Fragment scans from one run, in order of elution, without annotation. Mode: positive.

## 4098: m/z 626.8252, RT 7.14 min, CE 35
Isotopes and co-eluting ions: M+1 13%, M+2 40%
abundant: [136.941, 176.876, 234.918, 332.895]
less abundant: [73.007, 178.874, 248.283, 522.437]

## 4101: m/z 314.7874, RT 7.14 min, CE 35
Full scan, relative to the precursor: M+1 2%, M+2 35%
abundant: [176.876]
less abundant: [178.874]
low abundance: [94.930]

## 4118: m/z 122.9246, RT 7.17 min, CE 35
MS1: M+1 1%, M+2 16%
abundant: [78.956, 80.050]
less abundant: [64.974]

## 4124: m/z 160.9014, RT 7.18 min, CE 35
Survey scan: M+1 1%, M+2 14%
abundant: [160.902]
less abundant: [78.956]
low abundance: [61.937, 72.081, 129.836, 134.102, 136.844, 149.041, 149.973, 149.992, 150.002]

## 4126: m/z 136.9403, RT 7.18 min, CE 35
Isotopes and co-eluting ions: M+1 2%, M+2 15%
abundant: [81.070, 123.876]

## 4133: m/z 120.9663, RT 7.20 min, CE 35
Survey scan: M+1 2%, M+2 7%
abundant: [51.159, 62.982, 80.571, 83.597, 92.809, 106.486]

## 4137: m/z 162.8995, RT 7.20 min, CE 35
abundant: [80.948]
less abundant: [57.070, 62.982, 155.951]

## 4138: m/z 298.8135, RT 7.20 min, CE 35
abundant: [128.954, 166.018, 186.866, 249.989]

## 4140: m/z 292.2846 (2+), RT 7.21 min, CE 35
abundant: [128.954]
low abundance: [59.050]

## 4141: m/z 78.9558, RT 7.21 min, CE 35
abundant: [53.585, 63.998, 65.688, 70.192]

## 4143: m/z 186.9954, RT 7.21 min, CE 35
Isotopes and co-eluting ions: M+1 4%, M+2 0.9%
abundant: [104.993]

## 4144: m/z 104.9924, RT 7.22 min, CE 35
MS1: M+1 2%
abundant: [62.982, 64.016, 104.993]
less abundant: [62.407, 62.726, 63.294, 74.205, 76.642]

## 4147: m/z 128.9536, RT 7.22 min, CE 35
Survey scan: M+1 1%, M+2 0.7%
abundant: [62.982, 128.954]
less abundant: [61.974]

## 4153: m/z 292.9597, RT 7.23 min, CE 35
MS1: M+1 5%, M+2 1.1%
abundant: [128.954]
low abundance: [62.982]

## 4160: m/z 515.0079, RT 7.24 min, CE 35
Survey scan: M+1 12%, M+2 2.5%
abundant: [104.993, 186.996, 269.000]
low abundance: [128.954, 351.003]

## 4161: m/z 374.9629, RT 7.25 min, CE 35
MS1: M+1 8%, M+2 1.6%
abundant: [128.954]
low abundance: [292.961]

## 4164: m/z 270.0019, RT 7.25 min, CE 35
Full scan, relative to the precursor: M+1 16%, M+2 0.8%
abundant: [104.993, 105.996]
less abundant: [186.996, 187.999]
low abundance: [62.982]

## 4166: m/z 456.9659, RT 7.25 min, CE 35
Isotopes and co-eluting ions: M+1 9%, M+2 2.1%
abundant: [128.954]
less abundant: [292.961]

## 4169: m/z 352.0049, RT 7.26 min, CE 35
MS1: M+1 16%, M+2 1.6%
abundant: [104.993, 186.996, 188.000]
less abundant: [105.996, 270.003]
low abundance: [269.000]

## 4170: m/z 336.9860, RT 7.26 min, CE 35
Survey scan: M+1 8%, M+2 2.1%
abundant: [104.993, 186.996]
less abundant: [90.977, 172.980, 254.984]
low abundance: [269.000]

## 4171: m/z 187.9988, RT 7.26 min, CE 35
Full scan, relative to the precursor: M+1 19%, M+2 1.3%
abundant: [104.993, 105.996]

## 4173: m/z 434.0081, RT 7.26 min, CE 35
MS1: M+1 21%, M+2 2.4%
abundant: [104.993, 186.996]
less abundant: [105.996, 187.999, 269.000, 270.003]
low abundance: [128.954]

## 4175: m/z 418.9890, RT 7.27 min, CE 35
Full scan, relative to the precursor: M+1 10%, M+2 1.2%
abundant: [104.993, 186.996]
less abundant: [90.977, 172.980, 254.984, 268.999]

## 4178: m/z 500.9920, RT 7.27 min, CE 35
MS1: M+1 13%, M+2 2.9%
abundant: [104.993, 186.996, 254.984, 269.000]
less abundant: [90.977, 172.980]
low abundance: [128.954]

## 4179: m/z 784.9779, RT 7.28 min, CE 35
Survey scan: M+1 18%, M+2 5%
abundant: [128.954, 292.961]
less abundant: [104.993, 186.996, 269.000, 316.922, 374.964, 456.968, 538.971]
low abundance: [620.975]

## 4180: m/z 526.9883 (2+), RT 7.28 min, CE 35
abundant: [104.993, 128.954, 186.996, 269.000, 292.961]
less abundant: [374.964, 456.968, 538.971, 620.975]
low abundance: [187.999, 234.919, 270.003, 293.964, 316.922, 433.006]

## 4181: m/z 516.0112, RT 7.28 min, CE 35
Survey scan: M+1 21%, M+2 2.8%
abundant: [104.993, 186.996, 269.000, 270.003]
less abundant: [105.996, 128.954, 187.999, 292.961]
low abundance: [351.003]

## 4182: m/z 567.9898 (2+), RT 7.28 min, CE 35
abundant: [104.993, 128.954, 186.996, 269.000, 292.961]
less abundant: [374.964, 456.968, 538.971, 620.975, 702.978]
low abundance: [188.000, 270.003, 293.964, 316.922, 433.007, 539.975, 621.977]

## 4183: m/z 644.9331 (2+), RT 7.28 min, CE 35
abundant: [128.954, 234.919, 316.922, 398.926, 480.929]
less abundant: [104.993, 186.996, 422.887, 562.933]
low abundance: [269.000, 292.961, 340.884, 446.849, 504.889]

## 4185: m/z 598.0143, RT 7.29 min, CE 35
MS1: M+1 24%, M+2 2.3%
abundant: [104.993, 186.996, 269.000, 270.003]
less abundant: [105.996, 128.954, 187.999, 433.006, 434.010]
low abundance: [292.961, 351.003, 352.006]

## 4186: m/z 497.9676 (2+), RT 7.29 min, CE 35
abundant: [128.954, 292.961, 316.922]
less abundant: [104.993, 186.996, 234.919, 269.000, 374.964, 398.926, 456.968, 480.929]
low abundance: [250.950, 538.971, 562.932]

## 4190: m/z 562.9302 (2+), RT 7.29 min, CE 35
abundant: [128.954, 234.919, 316.922, 398.925]
less abundant: [104.993, 292.961, 340.883, 422.887, 480.929]
low abundance: [186.996, 268.999, 504.890, 586.893]

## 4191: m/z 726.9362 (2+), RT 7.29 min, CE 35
abundant: [128.954, 234.919, 316.922, 398.925, 480.929, 562.932]
less abundant: [104.993, 186.996, 268.999, 292.961, 644.936]
low abundance: [340.884, 422.887, 446.848, 504.890, 528.852]

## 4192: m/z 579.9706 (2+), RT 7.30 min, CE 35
abundant: [104.993, 128.954, 186.996, 268.999, 292.961, 316.922]
less abundant: [234.919, 374.964, 398.926, 456.968, 480.929, 538.971, 562.932, 644.936]
low abundance: [317.925, 620.975, 726.940]

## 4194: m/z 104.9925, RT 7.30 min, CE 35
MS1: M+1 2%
abundant: [59.467, 61.883, 64.016, 64.708, 74.619, 86.628, 87.353, 99.891, 104.992]

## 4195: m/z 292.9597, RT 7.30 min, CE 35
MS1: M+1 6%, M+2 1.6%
abundant: [128.954]
low abundance: [62.982]

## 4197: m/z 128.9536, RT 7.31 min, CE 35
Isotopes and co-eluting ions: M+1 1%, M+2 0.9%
abundant: [62.982, 128.954]
less abundant: [61.974]

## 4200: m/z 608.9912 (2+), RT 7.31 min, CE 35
abundant: [104.993, 128.954, 186.996, 269.000, 292.961, 374.964]
less abundant: [316.922, 456.968, 538.971, 620.975, 702.978]
low abundance: [188.000, 234.919, 270.003, 293.964, 398.925, 433.007, 539.973, 784.982]

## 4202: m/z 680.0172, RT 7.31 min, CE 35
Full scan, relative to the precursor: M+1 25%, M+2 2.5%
abundant: [104.993, 186.996, 269.000, 270.003, 433.006, 434.010]
less abundant: [105.996, 128.954, 188.000, 351.003, 352.007]
low abundance: [292.961, 515.010, 516.014]

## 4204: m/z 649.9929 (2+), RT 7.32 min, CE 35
abundant: [104.993, 128.954, 186.996, 269.000, 292.961, 374.964]
less abundant: [433.007, 456.968, 538.971, 620.975, 702.977, 784.981]
low abundance: [187.999, 270.003, 293.964, 316.922]

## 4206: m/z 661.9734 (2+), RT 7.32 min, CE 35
abundant: [104.993, 128.954, 186.996, 268.999, 292.961, 316.922, 398.926, 480.929]
less abundant: [234.919, 374.964, 456.968, 538.971, 562.932, 644.936, 726.939]
low abundance: [187.999, 250.950, 270.003, 317.926, 481.931, 620.974, 808.942]

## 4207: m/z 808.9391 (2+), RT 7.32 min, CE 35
abundant: [128.954, 234.919, 316.922, 398.926, 480.929, 562.933, 644.936]
less abundant: [104.993, 186.996, 269.000, 292.961, 726.940]
low abundance: [422.887, 446.850, 504.891, 528.851, 603.934]

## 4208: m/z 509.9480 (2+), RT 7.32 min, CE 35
abundant: [128.954, 316.922]
less abundant: [104.993, 186.996, 234.919, 268.999, 292.961, 340.884, 398.925, 422.887, 480.928, 504.891, 562.932, 644.936]
low abundance: [173.549, 586.896, 668.894]

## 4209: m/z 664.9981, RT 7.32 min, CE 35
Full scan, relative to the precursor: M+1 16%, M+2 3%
abundant: [104.993, 186.996, 269.000, 433.006]
less abundant: [172.980, 254.984, 351.003, 418.991]
low abundance: [90.977, 128.954, 336.987, 500.994, 515.010]

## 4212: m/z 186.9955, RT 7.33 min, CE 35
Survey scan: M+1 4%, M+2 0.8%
abundant: [104.993]

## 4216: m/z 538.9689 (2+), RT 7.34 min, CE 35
abundant: [128.954, 292.961]
less abundant: [374.964]
low abundance: [104.993, 186.996, 316.922, 456.968]

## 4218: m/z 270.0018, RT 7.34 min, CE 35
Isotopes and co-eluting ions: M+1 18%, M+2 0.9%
abundant: [104.993, 105.996]
less abundant: [186.996, 187.999]

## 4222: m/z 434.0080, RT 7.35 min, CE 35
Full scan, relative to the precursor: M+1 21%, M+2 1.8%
abundant: [104.993, 186.996]
less abundant: [105.996, 188.000, 269.000, 270.003]
low abundance: [128.954]

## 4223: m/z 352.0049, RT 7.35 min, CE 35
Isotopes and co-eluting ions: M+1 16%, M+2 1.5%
abundant: [104.993, 186.996, 188.000]
less abundant: [105.996, 269.000, 270.003]

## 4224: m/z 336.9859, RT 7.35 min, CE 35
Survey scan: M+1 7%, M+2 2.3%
abundant: [104.993, 186.996]
less abundant: [90.977, 172.980, 254.984]
low abundance: [268.999]

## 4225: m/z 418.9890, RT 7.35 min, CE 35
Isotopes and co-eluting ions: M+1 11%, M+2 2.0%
abundant: [104.993, 186.996]
less abundant: [90.977, 172.980, 254.984, 268.999]

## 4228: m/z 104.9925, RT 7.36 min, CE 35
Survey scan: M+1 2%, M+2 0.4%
abundant: [59.148, 59.683, 63.423, 64.176, 65.042, 70.016, 93.360]

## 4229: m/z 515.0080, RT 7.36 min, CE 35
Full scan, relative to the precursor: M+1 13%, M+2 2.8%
abundant: [104.993, 186.996, 269.000]
low abundance: [351.003]

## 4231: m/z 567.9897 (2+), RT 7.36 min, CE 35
abundant: [104.993, 128.954, 186.996, 269.000, 292.961, 538.971]
less abundant: [374.964, 456.968, 620.975, 702.978]
low abundance: [187.999, 270.003, 293.964, 433.006, 539.975, 621.978]

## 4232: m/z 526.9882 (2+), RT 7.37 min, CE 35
abundant: [104.993, 128.954, 186.996, 269.000, 292.961]
less abundant: [374.964, 456.968, 538.971, 620.975]
low abundance: [188.000, 270.003, 293.964, 433.007, 539.975, 702.979]

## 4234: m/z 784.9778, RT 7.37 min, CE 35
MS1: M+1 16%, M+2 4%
abundant: [128.954, 292.961]
less abundant: [104.993, 186.996, 269.000, 316.922, 374.964, 456.968, 538.971]
low abundance: [620.975]

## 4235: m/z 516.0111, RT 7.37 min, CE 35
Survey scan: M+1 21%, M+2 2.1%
abundant: [104.993, 186.996, 269.000, 270.003]
less abundant: [105.996, 128.954, 188.000]
low abundance: [292.961, 351.003]

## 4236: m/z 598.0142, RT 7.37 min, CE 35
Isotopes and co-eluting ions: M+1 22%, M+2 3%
abundant: [104.993, 186.996, 269.000, 270.003]
less abundant: [105.996, 188.000, 351.003, 433.006, 434.010]
low abundance: [128.954, 352.006]

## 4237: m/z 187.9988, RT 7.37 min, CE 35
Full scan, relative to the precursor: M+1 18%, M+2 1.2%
abundant: [104.993, 105.996]

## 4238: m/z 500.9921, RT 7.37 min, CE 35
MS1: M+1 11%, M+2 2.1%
abundant: [104.993, 186.996, 254.984, 269.000]
less abundant: [90.977, 172.980]

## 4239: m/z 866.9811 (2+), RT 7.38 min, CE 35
abundant: [128.954, 292.961, 374.964, 538.971, 620.975]
less abundant: [104.993, 186.996, 269.000, 316.922, 456.968, 702.978]
low abundance: [398.926, 480.930]

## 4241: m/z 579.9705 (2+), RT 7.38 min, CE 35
abundant: [104.993, 128.954, 186.996, 269.000, 292.961, 316.922, 398.926]
less abundant: [234.919, 374.964, 456.968, 480.929, 538.971, 562.932, 644.936]
low abundance: [250.950, 293.964, 317.926, 620.975, 702.977, 726.940]

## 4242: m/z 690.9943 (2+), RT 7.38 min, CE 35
abundant: [104.993, 128.954, 186.996, 269.000, 292.961, 374.964]
less abundant: [293.964, 316.922, 433.006, 456.968, 538.971, 620.975, 702.978, 784.981]
low abundance: [188.000, 234.919, 270.003, 351.003, 398.926, 515.010, 866.984]

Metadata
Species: Vibrio cholerae
Instrument: Thermo Fusion Orbitrap
This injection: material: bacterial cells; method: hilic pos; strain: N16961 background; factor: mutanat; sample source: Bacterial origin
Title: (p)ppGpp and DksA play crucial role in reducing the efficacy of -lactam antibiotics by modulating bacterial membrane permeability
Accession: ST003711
